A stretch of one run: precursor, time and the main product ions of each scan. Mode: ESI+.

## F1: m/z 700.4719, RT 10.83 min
over 50%: [700.473]
10 to 50%: [103.076; 226.951]
up to 10%: [90.978; 158.964; 665.958; 666.466; 89.061; 147.103; 309.283; 329.248; 362.930; 133.088; 225.046; 147.048; 430.920; 666.964; 665.473]

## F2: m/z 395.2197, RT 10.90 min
over 50%: [331.178; 349.188; 174.990; 189.006; 173.011]
10 to 50%: [177.006; 116.972; 367.199; 334.811; 351.191; 203.021; 333.173; 158.997; 191.003; 191.024; 187.027; 350.191; 209.086]

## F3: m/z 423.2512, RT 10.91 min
over 50%: [359.208; 189.005; 174.990; 377.220; 173.011; 177.006]
10 to 50%: [116.973; 361.212; 360.211; 158.995; 378.223; 203.021; 395.229; 341.199; 191.024; 185.013; 187.029; 379.214]

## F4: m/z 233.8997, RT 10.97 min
over 50%: [84.960; 173.081; 188.092; 155.072; 214.920]
10 to 50%: [212.922; 111.044; 217.107; 196.906; 102.971; 194.914; 171.065; 120.981; 155.975; 129.055; 213.923; 163.030; 101.061]

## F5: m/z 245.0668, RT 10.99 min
over 50%: [114.092]
10 to 50%: [226.893; 124.087; 245.067; 158.118; 235.895; 155.070; 181.043; 157.086; 208.883; 118.968; 230.890; 159.048; 190.048; 111.044; 240.874; 178.985]
up to 10%: [83.050]

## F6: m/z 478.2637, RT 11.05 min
over 50%: [155.070; 433.208]
10 to 50%: [173.083; 250.942; 217.110; 389.183; 84.961]
up to 10%: [111.045; 478.264; 232.931; 188.023; 322.873; 76.094]

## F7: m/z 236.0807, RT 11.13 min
over 50%: [213.923; 236.080; 155.070]
10 to 50%: [163.028; 169.933; 201.926; 183.912; 203.938; 231.933; 214.085; 193.100; 173.083]
up to 10%: [111.046; 219.937; 181.041; 84.961; 155.977; 124.048]

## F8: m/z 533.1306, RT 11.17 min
over 50%: [533.132; 377.089; 289.036; 179.003]
10 to 50%: [271.031; 378.093; 267.052; 315.051; 155.073; 245.051; 505.142; 245.014]
up to 10%: [272.032; 160.991; 333.066; 290.043; 316.060; 102.092]

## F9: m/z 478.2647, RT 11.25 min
over 50%: [155.070; 433.216; 451.736]
10 to 50%: [336.809; 173.083; 373.766; 217.109; 361.745; 308.813; 389.188; 429.756]
up to 10%: [478.270; 156.075; 407.749; 306.815; 444.818; 326.825; 111.046]

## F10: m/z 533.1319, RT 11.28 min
over 50%: [533.131; 377.089; 289.037]
10 to 50%: [271.026; 179.000; 267.052; 315.053; 378.100; 245.014; 505.144; 245.051; 155.072]
up to 10%: [333.067; 290.042; 316.058; 160.992; 355.090; 102.092]

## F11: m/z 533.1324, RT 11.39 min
over 50%: [377.088; 533.130; 271.026]
10 to 50%: [179.000; 289.041; 267.057; 378.097; 315.056; 245.013; 155.072; 245.050]
up to 10%: [505.148; 272.032; 379.093; 180.003; 475.655; 519.548; 81.029]

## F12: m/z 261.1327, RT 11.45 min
over 50%: [155.070]
10 to 50%: [261.132; 173.083; 237.908; 226.893; 111.044; 83.051; 156.076; 224.898; 114.092]
up to 10%: [255.922; 256.855; 180.891; 129.056; 208.886; 256.892; 127.077; 113.966]

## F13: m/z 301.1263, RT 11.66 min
over 50%: [301.126; 224.898; 251.885]
10 to 50%: [254.849; 206.891; 213.909; 195.898; 278.875; 256.854]
up to 10%: [277.868; 269.855; 268.856; 155.071; 267.901; 274.906; 239.888; 233.878; 272.863]

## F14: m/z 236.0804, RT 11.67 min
over 50%: [213.923]
10 to 50%: [201.922; 169.933; 203.938; 231.933; 183.912; 236.080; 155.070; 219.933]
up to 10%: [214.927; 185.928; 163.028; 214.085; 173.081; 213.894; 193.100; 111.046; 217.110]

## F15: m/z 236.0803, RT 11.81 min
over 50%: [213.923]
10 to 50%: [201.923; 203.938; 169.933; 236.081; 183.912; 231.933; 155.070; 219.933]
up to 10%: [214.926; 163.028; 214.085; 185.928; 173.083; 111.044; 193.097; 213.894; 181.065]

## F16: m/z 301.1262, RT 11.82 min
over 50%: [301.126]
10 to 50%: [251.886; 224.902; 254.854]
up to 10%: [277.869; 256.852; 278.875; 155.072; 268.855; 272.861; 267.900; 269.854; 230.735; 178.895; 213.909; 206.891; 84.961; 109.934]

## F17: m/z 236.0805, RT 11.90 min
over 50%: [213.923]
10 to 50%: [201.923; 169.933; 203.938; 183.912; 236.080; 231.933; 155.070; 219.933]
up to 10%: [163.028; 214.927; 214.085; 185.928; 173.083; 193.097; 111.045; 159.069; 213.894]

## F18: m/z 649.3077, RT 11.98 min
over 50%: [155.070]
10 to 50%: [217.110; 173.083; 649.315]
up to 10%: [156.076; 476.424; 435.334; 111.046; 129.948]

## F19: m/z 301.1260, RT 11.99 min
over 50%: [301.125]
10 to 50%: [251.889; 224.902; 206.891; 254.853]
up to 10%: [269.854; 272.861; 268.855; 155.072; 277.867; 133.103; 173.134; 213.910; 178.895; 278.876; 226.791; 254.827; 279.878]

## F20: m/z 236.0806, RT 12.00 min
over 50%: [213.923]
10 to 50%: [169.933; 201.923; 236.080; 183.912; 203.938; 155.070; 231.933; 219.933]
up to 10%: [214.923; 163.028; 185.928; 173.083; 214.086; 193.100; 213.894; 111.046; 195.914]

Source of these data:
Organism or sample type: Homo sapiens
Mass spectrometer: Q Exactive
Study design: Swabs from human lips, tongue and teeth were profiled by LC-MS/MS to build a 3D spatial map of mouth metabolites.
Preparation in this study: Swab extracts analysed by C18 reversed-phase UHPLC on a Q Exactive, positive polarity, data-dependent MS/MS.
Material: mouth swab
Method: C18 RP-UHPLC, Q Exactive, positive mode
Data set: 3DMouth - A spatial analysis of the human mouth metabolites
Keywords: Human, Swab, Mouth, Teeth
